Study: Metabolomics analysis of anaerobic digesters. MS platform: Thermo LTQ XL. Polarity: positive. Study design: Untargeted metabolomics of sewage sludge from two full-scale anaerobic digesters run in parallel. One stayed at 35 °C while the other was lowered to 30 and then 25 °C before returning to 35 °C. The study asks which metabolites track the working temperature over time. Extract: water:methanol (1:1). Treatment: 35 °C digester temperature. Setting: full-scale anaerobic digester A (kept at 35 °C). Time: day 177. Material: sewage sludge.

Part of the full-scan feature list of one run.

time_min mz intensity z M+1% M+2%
15.51 258.971 8.4e3 - - -
15.52 165.109 2.2e5 - - -
15.52 112.896 1.5e4 - - -
15.52 415.956 7.6e3 - - -
15.54 98.975 5.8e4 - - -
15.54 114.091 1.9e4 - - -
15.54 177.006 1.5e4 - - -
15.54 167.110 9.1e3 - - -
15.55 411.321 8.7e3 - - -
15.57 98.975 4.2e4 - - -
15.57 474.977 1.6e4 - - -
15.57 200.945 1.1e4 - - -
15.57 98.974 1.1e4 - - -
15.57 499.373 9.1e3 - - -
15.57 124.095 8.6e3 - - -
15.57 330.336 8.5e3 - - -
15.58 159.999 1.4e4 - - -
15.58 143.994 9.1e3 - - -
15.60 117.113 2.4e4 - - -
15.60 611.355 1.4e4 - - -
15.60 139.989 1.2e4 - - -
15.60 166.115 1.1e4 - - -
15.60 239.106 1.0e4 - - -
15.60 282.013 9.2e3 - - -
15.61 199.941 8.0e3 - - -
15.63 256.952 2.0e4 - - -
15.63 326.066 1.1e4 - - -
15.63 206.991 1.1e4 - - -
15.64 286.108 1.0e4 - - -
15.64 309.098 1.0e4 - - -
15.66 101.070 5.8e4 - - -
15.66 200.018 3.0e4 1 25 -
15.66 286.118 2.6e4 - - -
15.66 288.116 1.0e4 - - -
15.67 268.102 1.3e4 - - -
15.67 436.944 1.1e4 - - -
15.69 81.987 4.5e4 - - -
15.69 279.158 2.3e4 - - -
15.69 572.942 1.1e4 - - -
15.72 88.075 1.2e5 - - -
15.72 61.047 9.4e3 - - -
15.72 355.945 8.5e3 - - -
15.73 79.990 1.5e4 - - -
15.73 411.321 1.1e4 - - -
15.75 77.071 2.4e4 - - -
15.76 330.897 1.1e4 - - -
15.76 139.990 1.1e4 - - -
15.76 157.997 1.0e4 - - -
15.76 143.994 1.0e4 - - -
15.76 219.013 9.6e3 - - -
15.76 124.095 9.0e3 - - -
15.78 112.896 2.2e4 - - -
15.79 146.093 2.1e4 - - -
15.79 256.939 1.5e4 - - -
15.79 104.107 1.2e4 - - -
15.79 219.020 1.1e4 - - -
15.81 158.985 2.1e4 - - -
15.81 496.956 1.0e4 - - -
15.81 124.086 8.8e3 - - -
15.81 232.928 8.2e3 - - -
15.82 130.158 1.2e5 - - -
15.82 171.148 6.7e4 - - -
15.82 306.263 1.2e4 - - -
15.82 301.984 1.1e4 - - -
15.82 286.107 1.1e4 - - -
15.82 72.879 8.6e3 - - -
15.82 59.073 8.2e3 - - -
15.82 314.922 8.1e3 - - -
15.84 153.089 1.3e4 - - -
15.84 96.921 1.1e4 - - -
15.84 98.965 8.0e3 - - -
15.85 200.019 6.2e4 - - -
15.85 326.067 1.4e4 - - -
15.85 256.948 1.2e4 - - -
15.85 223.005 1.1e4 - - -
15.85 194.723 1.0e4 - - -
15.85 436.253 7.6e3 - - -
15.86 551.353 1.2e4 - - -
15.88 286.120 1.1e4 - - -
15.88 199.180 9.5e3 - - -
15.89 104.992 2.4e4 - - -
15.89 65.019 1.4e4 - - -
15.89 155.154 1.2e4 - - -
15.89 166.115 1.0e4 - - -
15.92 288.117 1.0e4 - - -
15.92 146.099 9.6e3 - - -
15.94 166.113 1.3e4 - - -
15.94 81.520 1.2e4 - - -
15.94 150.094 1.0e4 - - -
15.94 90.525 7.5e3 - - -
15.95 480.280 1.5e4 - - -
15.95 320.978 8.8e3 - - -
15.95 193.142 8.7e3 - - -
15.97 87.091 3.3e4 - - -
15.97 105.042 2.0e4 - - -
15.97 200.042 1.8e4 - - -
15.97 104.106 1.4e4 - - -
15.97 464.306 1.2e4 - - -
15.97 199.001 1.1e4 - - -
15.97 172.152 8.1e3 - - -
15.98 163.132 1.3e4 - - -
15.98 256.956 1.0e4 - - -
15.98 82.026 1.0e4 - - -
15.98 185.021 8.3e3 - - -
16.00 81.987 5.0e4 - - -
16.00 146.980 1.5e4 - - -
16.01 98.000 8.4e3 - - -
16.03 325.072 1.7e4 - - -
16.03 164.100 1.2e4 - - -
16.03 164.099 9.6e3 - - -
16.03 222.026 7.7e3 - - -
16.04 158.985 1.9e4 - - -
16.04 356.472 1.4e4 - - -
16.04 146.094 1.3e4 - - -
16.06 98.975 2.9e4 - - -
16.06 207.159 9.8e3 - - -
16.06 143.994 7.8e3 - - -
16.06 355.944 7.6e3 - - -
16.06 219.004 7.5e3 - - -
16.07 178.125 2.4e4 - - -
16.07 170.128 1.5e4 - - -
16.07 65.019 8.4e3 - - -
16.07 164.094 8.0e3 - - -
16.09 136.940 1.6e5 - - -
16.09 435.250 2.6e4 - - -
16.09 105.042 2.1e4 - - -
16.09 114.091 1.6e4 - - -
16.10 158.012 2.0e5 - - -
16.10 370.295 1.5e4 - - -
16.10 158.987 1.3e4 - - -
16.10 268.103 1.1e4 - - -
16.10 611.354 9.8e3 - - -
16.10 100.112 8.7e3 - - -
16.10 164.124 7.6e3 - - -
16.12 74.096 1.4e5 - - -
16.13 200.027 2.9e4 - - -
16.13 122.964 9.8e3 - - -
16.13 131.081 7.8e3 - - -
16.15 77.071 2.6e4 - - -
16.15 546.398 1.9e4 - - -
16.15 455.347 1.7e4 - - -
16.15 411.322 1.2e4 - - -
16.15 286.120 1.2e4 - - -
16.15 59.066 7.9e3 - - -
16.15 508.331 7.5e3 - - -
16.16 262.981 1.7e4 - - -
16.16 200.031 1.2e4 - - -
16.16 158.000 1.1e4 - - -
16.16 146.099 1.1e4 - - -
16.16 150.094 9.7e3 - - -
16.16 114.892 9.5e3 - - -
16.18 232.929 1.0e4 - - -
16.19 208.557 7.4e3 - - -
16.22 288.117 1.0e4 - - -
16.24 158.996 3.0e5 - - -
16.24 158.012 2.0e5 - - -
16.24 524.305 1.7e4 - - -
16.24 139.990 1.0e4 - - -
16.27 118.086 3.6e4 - - -
16.27 256.946 1.1e4 - - -
16.28 166.114 1.3e4 - - -
16.28 155.154 1.3e4 - - -
16.28 330.897 9.5e3 - - -
16.28 81.520 9.2e3 - - -
16.28 356.472 8.5e3 - - -
16.30 164.103 2.1e4 - - -
16.30 414.954 2.0e4 - - -
16.31 256.951 2.0e4 - - -
16.31 325.072 1.8e4 - - -
16.31 164.079 1.2e4 - - -
16.31 464.305 1.2e4 - - -
16.31 164.119 1.1e4 - - -
16.31 193.143 1.1e4 - - -
16.31 302.305 1.0e4 - - -
16.31 158.001 9.1e3 - - -
16.33 164.140 1.2e4 - - -
16.33 200.014 1.0e4 - - -
16.33 82.026 9.9e3 - - -
16.34 163.968 2.9e4 - - -
16.34 98.975 2.7e4 - - -
16.34 307.488 1.6e4 - - -
16.34 114.091 1.0e4 - - -
16.34 158.153 9.8e3 - - -
16.35 146.093 1.9e4 - - -
16.35 240.015 1.1e4 - - -
16.35 177.006 1.0e4 - - -
16.35 259.060 8.1e3 - - -
16.37 199.180 1.4e4 - - -
16.37 223.005 1.1e4 - - -
16.37 102.033 1.0e4 - - -
16.38 77.071 2.1e4 - - -
16.38 208.990 1.2e4 - - -
16.38 197.955 1.1e4 - - -
16.40 326.066 1.4e4 - - -
16.40 165.050 8.4e3 - - -
16.41 98.975 2.5e4 - - -
16.41 153.089 8.0e3 - - -
16.43 198.950 1.9e4 - - -
16.43 164.119 1.3e4 - - -
16.43 65.019 1.0e4 - - -
16.43 90.525 9.7e3 - - -
16.43 261.130 8.2e3 - - -
16.44 165.109 1.8e5 - - -
16.44 87.091 1.0e5 - - -
16.44 191.022 8.5e3 - - -
16.44 163.132 7.9e3 - - -
16.46 391.284 1.4e4 - - -
16.46 207.159 9.5e3 - - -
16.47 261.047 9.2e3 - - -
16.47 131.162 8.6e3 - - -
16.52 146.094 1.4e4 - - -
16.53 164.106 4.4e4 - - -
16.53 200.017 1.7e4 - - -
16.53 117.113 1.6e4 - - -
16.53 200.031 8.1e3 - - -
16.53 82.026 8.0e3 - - -
16.55 112.896 2.1e4 - - -
16.55 151.096 1.4e4 - - -
16.55 164.121 1.2e4 - - -
16.55 330.336 8.7e3 - - -
16.56 567.328 2.1e4 - - -
16.56 241.528 1.1e4 - - -
16.58 358.368 9.7e3 - - -
16.59 98.975 2.0e4 - - -
16.59 277.477 1.0e4 - - -
16.59 193.142 8.3e3 - - -
16.61 176.139 2.3e4 - - -
16.61 309.097 7.5e3 - - -
16.62 274.273 1.2e4 - - -
16.62 153.089 1.2e4 - - -
16.64 523.301 3.8e4 - - -
16.64 200.018 2.4e4 - - -
16.64 200.042 1.6e4 - - -
16.65 240.015 1.0e4 - - -
16.67 144.981 4.5e4 - - -
16.67 286.108 1.5e4 - - -
16.67 191.022 1.4e4 - - -
16.67 166.113 1.4e4 - - -
16.67 183.061 1.0e4 - - -
16.68 104.992 2.2e4 - - -
16.68 326.067 1.4e4 - - -
16.68 114.892 1.1e4 - - -
16.70 98.975 2.5e4 - - -
16.71 164.113 5.6e4 - - -
16.71 81.520 1.2e4 - - -
16.71 164.120 1.2e4 - - -
16.71 356.472 1.0e4 - - -
16.71 330.897 8.1e3 - - -
16.71 251.185 7.7e3 - - -
16.73 268.102 1.1e4 - - -
16.73 420.280 9.5e3 - - -
16.74 183.047 1.6e4 - - -
16.76 287.116 8.0e4 - - -
16.76 204.994 2.8e4 - - -
16.76 165.965 1.9e4 - - -
16.76 208.990 1.1e4 - - -
16.76 256.947 9.9e3 - - -
16.76 90.525 8.2e3 - - -
16.77 139.990 1.2e4 - - -
16.77 109.076 1.0e4 - - -
16.77 139.987 9.8e3 - - -
16.77 69.044 9.4e3 - - -
16.79 131.162 9.2e3 - - -
16.79 124.086 9.1e3 - - -
16.79 166.115 9.1e3 - - -
16.80 77.071 2.1e4 - - -
16.80 146.099 1.1e4 - - -
16.80 168.122 1.0e4 - - -
16.80 257.967 9.6e3 - - -
16.80 261.047 7.8e3 - - -
16.80 302.305 7.6e3 - - -
16.83 200.027 3.2e4 - - -
16.83 105.042 2.0e4 - - -
16.83 59.047 1.0e4 - - -
16.83 181.979 9.9e3 - - -
16.84 120.966 6.3e4 - - -
16.86 112.896 1.8e4 - - -
16.86 164.079 1.2e4 - - -
16.86 611.354 1.1e4 - - -
16.86 508.331 7.6e3 - - -
16.87 201.026 1.0e5 - - -
16.87 144.981 3.8e4 - - -
16.87 325.072 1.7e4 - - -
16.87 277.104 1.1e4 - - -
16.89 158.996 2.3e5 - - -
16.89 200.013 1.1e4 - - -
16.89 114.892 8.4e3 - - -
16.90 185.021 8.3e3 - - -
16.92 98.975 3.1e4 - - -
16.92 79.990 1.3e4 - - -
16.93 124.095 2.0e4 - - -
16.93 105.042 1.7e4 - - -
16.93 200.028 1.7e4 - - -
16.95 218.033 2.8e5 - - -
16.95 200.019 2.5e4 - - -
16.95 286.118 2.4e4 - - -
16.95 286.108 1.2e4 - - -
16.95 286.106 1.1e4 - - -
16.96 77.071 1.9e4 - - -
16.96 306.263 9.6e3 - - -
16.96 261.047 9.3e3 - - -
16.99 288.117 1.2e4 - - -
16.99 166.115 1.1e4 - - -
16.99 273.167 8.2e3 - - -
16.99 551.354 7.6e3 - - -
17.01 199.001 1.4e4 - - -
17.01 81.520 9.7e3 - - -
17.02 81.987 4.8e4 - - -
17.02 83.060 8.7e3 - - -
17.04 480.279 1.0e4 - - -
17.05 321.131 8.5e3 - - -
17.05 181.978 8.1e3 - - -
17.08 200.019 3.0e4 - - -
17.08 202.027 1.4e4 - - -
17.08 193.143 1.0e4 - - -
17.08 261.130 9.5e3 - - -
17.10 158.987 1.6e4 - - -
17.10 167.110 1.3e4 - - -
17.10 131.162 1.2e4 - - -
17.10 277.477 9.5e3 - - -
17.10 207.158 8.9e3 - - -
17.10 165.050 8.7e3 - - -
17.10 177.006 7.6e3 - - -
17.13 80.993 1.3e4 - - -
17.14 104.107 1.6e4 - - -
17.14 98.965 7.9e3 - - -
17.16 268.097 2.4e4 - - -
17.16 326.066 1.5e4 - - -
17.16 241.528 1.4e4 - - -
17.16 79.991 1.1e4 - - -
17.16 267.171 8.6e3 - - -
17.16 307.488 7.8e3 - - -
17.17 88.075 8.4e4 - - -
17.17 164.107 6.7e4 - - -
17.17 178.125 2.5e4 - - -
17.17 60.045 1.7e4 - - -
17.17 79.988 1.4e4 - - -
17.17 124.086 1.1e4 - - -
17.17 139.991 1.0e4 - - -
17.17 114.892 8.9e3 - - -
17.17 197.955 7.5e3 - - -
17.19 286.105 1.0e4 - - -
17.20 330.336 8.3e3 - - -
17.20 146.099 8.2e3 - - -
17.20 81.520 7.6e3 - - -
17.20 98.000 7.6e3 - - -
17.22 104.992 2.1e4 - - -
17.22 286.108 1.5e4 - - -
17.22 358.012 1.2e4 - - -
17.22 163.132 8.0e3 - - -
17.23 114.091 1.7e4 - - -
17.23 306.263 1.0e4 - - -
17.23 464.305 9.4e3 - - -
17.25 242.087 1.1e4 - - -
17.25 191.022 1.0e4 - - -
17.25 222.026 7.4e3 - - -
17.26 120.966 6.4e4 - - -
17.26 317.988 9.8e3 - - -
17.26 261.130 8.2e3 - - -
17.26 372.347 7.7e3 - - -
17.28 105.042 1.6e4 - - -
17.28 268.102 1.1e4 - - -
17.31 124.095 1.9e4 - - -
17.31 480.279 1.1e4 - - -
17.31 288.117 9.7e3 - - -
17.32 164.106 5.6e4 - - -
17.32 207.158 7.4e3 - - -
17.34 158.984 2.3e4 - - -
17.34 164.098 1.2e4 - - -
17.34 83.060 1.0e4 - - -
17.34 474.975 9.5e3 - - -
17.34 378.321 8.3e3 - - -
17.35 87.091 2.5e4 - - -
17.35 325.072 1.9e4 - - -
17.35 223.006 1.0e4 - - -
17.37 118.086 2.4e4 - - -
17.37 90.525 9.5e3 - - -
17.37 59.062 8.7e3 - - -
17.37 59.047 8.2e3 - - -
17.38 98.975 1.8e4 - - -
17.40 356.472 1.1e4 - - -
17.40 166.116 7.7e3 - - -
17.41 165.109 2.3e5 - - -
17.41 164.096 1.0e4 - - -
17.41 177.006 8.1e3 - - -
17.42 158.996 1.8e5 - - -
17.42 81.987 3.2e4 - - -
17.42 267.171 1.2e4 - - -
17.44 287.116 8.2e4 - - -
17.44 163.968 3.6e4 - - -
17.44 146.980 1.9e4 - - -
17.44 60.057 1.4e4 - - -
17.44 256.953 1.2e4 - - -
17.44 255.989 1.2e4 - - -
17.44 146.094 1.1e4 - - -
17.45 200.031 8.1e3 - - -
17.47 206.991 1.4e4 - - -
17.47 168.122 9.2e3 - - -
17.48 200.018 3.4e4 - - -
17.48 286.106 1.7e4 - - -
